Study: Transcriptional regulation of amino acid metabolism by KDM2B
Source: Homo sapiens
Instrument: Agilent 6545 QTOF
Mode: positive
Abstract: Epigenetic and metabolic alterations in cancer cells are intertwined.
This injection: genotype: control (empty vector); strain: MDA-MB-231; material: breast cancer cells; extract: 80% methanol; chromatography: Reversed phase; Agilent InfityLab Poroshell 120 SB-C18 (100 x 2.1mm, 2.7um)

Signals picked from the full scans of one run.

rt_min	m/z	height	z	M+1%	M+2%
1.67	245.0584	7.8e5	-	-	-
1.67	274.1039	6.1e5	-	-	-
1.67	354.0953	5.9e5	-	-	-
1.67	142.0318	5.4e5	-	-	-
1.67	321.0855	5.3e5	-	-	-
1.67	304.1133	3.5e5	-	-	-
1.67	356.0743	2.8e5	-	-	-
1.67	751.1125	2.7e5	-	-	-
1.67	235.0545	2.4e5	-	-	-
1.67	269.2833	2.3e5	-	-	-
1.68	645.1477	9.1e5	1	18	-
1.68	669.0915	4.6e5	-	-	-
1.68	631.1684	4.1e5	-	-	-
1.68	362.0103	3.6e5	-	-	-
1.68	867.9964	3.0e5	-	-	-
1.68	668.0856	2.8e5	-	-	-
1.68	181.0440	2.8e5	-	-	-
1.68	105.6478	1.9e5	-	-	-
1.68	255.2310	1.7e5	-	-	-
1.69	247.1396	5.2e5	-	-	-
1.69	288.2019	4.0e5	-	-	-
1.69	322.0699	3.9e5	-	-	-
1.69	540.1602	3.3e5	-	-	-
1.69	173.0908	2.8e5	-	-	-
1.69	735.1191	2.5e5	-	-	-
1.69	491.1558	2.1e5	-	-	-
1.70	205.0639	8.9e5	-	-	-
1.70	944.2360	4.1e5	-	-	-
1.70	1087.2881	2.4e5	-	-	-
1.70	933.7498	1.8e5	-	-	-
1.71	251.0687	1.4e6	-	-	-
1.71	134.0443	1.3e6	-	-	-
1.71	198.0368	1.2e6	-	-	-
1.71	158.0442	1.0e6	-	-	-
1.71	190.9632	7.9e5	-	-	-
1.71	190.1071	5.0e5	-	-	-
1.71	379.1275	4.8e5	-	-	-
1.71	91.0393	4.0e5	-	-	-
1.71	653.1263	2.7e5	-	-	-
1.71	129.0657	2.2e5	-	-	-
1.71	327.0072	2.2e5	-	-	-
1.71	302.1208	1.9e5	-	-	-
1.71	411.4010	1.6e5	-	-	-
1.71	793.1175	1.6e5	-	-	-
1.72	221.9816	1.1e6	-	-	-
1.72	412.1371	9.5e5	-	-	-
1.72	101.0034	9.5e5	-	-	-
1.72	187.1257	7.4e5	-	-	-
1.72	113.0208	6.2e5	-	-	-
1.72	526.1806	4.6e5	1	24	-
1.72	233.9813	3.3e5	-	-	-
1.72	650.9444	3.0e5	-	-	-
1.72	325.1057	3.0e5	-	-	-
1.72	189.9555	1.8e5	-	-	-
1.72	451.0335	1.7e5	-	-	-
1.72	395.4052	1.6e5	-	-	-
1.74	175.0896	1.5e6	-	-	-
1.74	231.0965	5.9e5	-	-	-
1.74	473.1358	5.5e5	-	-	-
1.74	80.0250	4.8e5	-	-	-
1.74	157.0348	4.5e5	-	-	-
1.74	815.0835	4.3e5	-	-	-
1.74	207.9659	3.8e5	-	-	-
1.74	132.1017	3.7e5	-	-	-
1.74	172.1520	3.7e5	-	-	-
1.74	282.1187	3.1e5	-	-	-
1.74	659.1372	2.9e5	-	-	-
1.75	368.1480	1.3e6	1	17	-
1.75	135.0272	7.5e5	-	-	-
1.75	171.0257	5.8e5	-	-	-
1.75	131.0336	5.1e5	-	-	-
1.75	114.0662	4.6e5	-	-	-
1.75	384.1423	3.3e5	-	-	-
1.75	87.0267	2.5e5	-	-	-
1.75	257.0532	2.1e5	-	-	-
1.75	111.0440	2.1e5	-	-	-
1.76	241.0789	1.4e6	1	13	-
1.76	365.1120	8.0e5	-	-	-
1.76	169.0350	6.3e5	-	-	-
1.76	352.0541	6.3e5	-	-	-
1.76	196.1804	2.8e5	-	-	-
1.76	229.1539	2.2e5	-	-	-
1.76	94.0653	1.7e5	-	-	-
1.77	206.1017	6.1e5	-	-	-
1.77	288.2021	5.7e5	-	-	-
1.77	529.9838	3.6e5	-	-	-
1.77	420.0554	3.2e5	1	14	-
1.77	375.1980	3.1e5	-	-	-
1.77	450.2365	2.9e5	-	-	-
1.77	757.0887	1.6e5	-	-	-
1.77	405.0088	1.6e5	-	-	-
1.78	188.0345	1.1e6	-	-	-
1.78	264.1546	5.1e5	-	-	-
1.78	225.6221	3.4e5	-	-	-
1.78	144.6049	2.1e5	-	-	-
1.78	608.0868	1.8e5	-	-	-
1.79	247.1282	1.5e6	1	12	-
1.79	189.1227	1.3e6	-	-	-
1.79	348.1397	1.0e6	-	-	-
1.79	250.0368	6.5e5	-	-	-
